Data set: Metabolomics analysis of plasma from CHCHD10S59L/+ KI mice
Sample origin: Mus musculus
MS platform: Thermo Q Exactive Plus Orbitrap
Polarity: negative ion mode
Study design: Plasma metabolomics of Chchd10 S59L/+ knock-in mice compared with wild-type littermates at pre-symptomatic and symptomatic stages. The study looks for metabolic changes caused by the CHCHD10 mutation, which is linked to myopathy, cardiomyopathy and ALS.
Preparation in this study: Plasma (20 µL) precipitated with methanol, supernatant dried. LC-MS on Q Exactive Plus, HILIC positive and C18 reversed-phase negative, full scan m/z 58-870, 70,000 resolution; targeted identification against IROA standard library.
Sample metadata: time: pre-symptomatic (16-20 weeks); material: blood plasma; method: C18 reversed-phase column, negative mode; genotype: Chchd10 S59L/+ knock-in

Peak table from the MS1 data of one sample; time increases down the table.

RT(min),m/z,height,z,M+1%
10.36,237.080,2.2e5,-,-
10.36,460.319,2.2e5,1,26
10.36,222.942,1.7e5,-,-
10.37,118.926,3.6e5,-,-
10.37,335.004,2.8e5,-,-
10.37,389.183,2.5e5,1,23
10.37,166.087,3.5e5,-,-
10.37,220.945,3.0e5,-,-
10.38,117.918,7.0e5,-,-
10.38,324.143,3.9e5,1,17
10.38,671.185,3.4e5,1,31
10.38,271.156,3.0e5,-,-
10.38,433.030,2.8e5,-,-
10.38,557.201,2.7e5,-,-
10.38,419.059,2.2e5,-,-
10.38,325.156,2.2e5,-,-
10.38,325.050,2.1e5,-,-
10.38,425.267,2.1e5,-,-
10.38,441.043,1.7e5,-,-
10.38,609.214,5.9e5,1,32
10.38,531.197,5.7e5,1,31
10.38,157.086,4.8e5,-,-
10.38,355.083,4.1e5,-,-
10.38,373.056,3.7e5,1,19
10.38,309.087,3.4e5,-,-
10.38,603.197,3.0e5,1,28
10.38,371.055,2.2e5,-,-
10.38,377.074,1.7e5,-,-
10.39,182.118,2.3e5,-,-
10.39,357.240,7.7e5,1,20
10.39,242.140,6.3e5,-,-
10.39,351.071,4.1e5,1,13
10.39,497.075,3.9e5,1,24
10.39,283.083,2.8e5,-,-
10.40,491.058,6.4e5,1,18
10.40,367.224,3.1e5,-,-
10.40,257.159,3.0e5,-,-
10.40,405.207,3.0e5,-,-
10.40,401.266,2.2e5,1,27
10.40,126.904,1.8e5,-,-
10.40,246.887,1.7e5,-,-
10.40,363.105,1.7e5,-,-
10.40,496.100,3.8e5,1,21
10.40,433.293,2.8e5,1,31
10.40,185.118,1.1e6,1,13
10.41,370.224,2.6e5,-,-
10.41,153.018,3.8e5,1,13
10.41,197.996,1.7e5,-,-
10.42,207.012,4.8e5,-,-
10.42,244.119,2.9e5,-,-
10.42,253.106,1.9e5,-,-
10.42,385.224,2.5e5,-,-
10.42,259.055,2.4e5,-,-
10.42,254.140,2.2e5,-,-
10.42,273.171,2.0e5,-,-
10.43,363.019,9.8e5,1,17
10.43,273.135,7.2e5,-,-
10.43,242.176,3.8e5,-,-
10.44,141.091,3.5e5,-,-
10.44,317.197,3.9e5,1,15
10.44,281.140,1.7e5,-,-
10.45,414.097,5.1e5,1,20
10.45,245.140,9.4e5,1,14
10.45,118.926,3.1e5,-,-
10.46,259.119,4.6e5,1,16
10.46,365.198,2.6e5,-,-
10.46,255.122,6.5e5,1,12
10.46,268.117,2.0e5,-,-
10.47,323.109,2.2e5,1,22
10.47,188.137,3.2e5,-,-
10.48,609.317,2.3e5,1,34
10.48,239.048,3.3e5,-,-
10.48,118.926,3.2e5,-,-
10.48,263.129,1.8e5,-,-
10.48,299.150,4.5e5,1,19
10.49,211.097,2.4e5,-,-
10.49,385.235,2.6e5,-,-
10.50,253.099,1.8e5,-,-
10.50,285.219,1.8e5,-,-
10.50,485.197,1.7e5,1,37
10.51,475.205,4.2e5,-,-
10.51,397.188,1.7e5,-,-
10.53,335.172,5.8e5,1,16
10.53,289.166,2.9e5,1,19
10.53,197.118,4.4e5,1,17
10.53,211.134,2.4e5,-,-
10.53,239.078,2.1e5,-,-
10.53,301.039,2.1e5,-,-
10.53,329.159,1.7e5,-,-
10.53,239.090,1.7e5,-,-
10.53,261.171,7.9e5,1,15
10.54,239.129,1.8e5,-,-
10.55,325.166,1.9e5,1,23
10.55,214.145,4.3e5,-,-
10.55,411.251,2.7e5,1,24
10.55,372.240,2.4e5,-,-
10.56,296.148,1.1e6,1,14
10.56,364.136,3.0e5,1,19
10.56,266.989,2.3e5,-,-
10.56,421.188,8.6e5,1,27
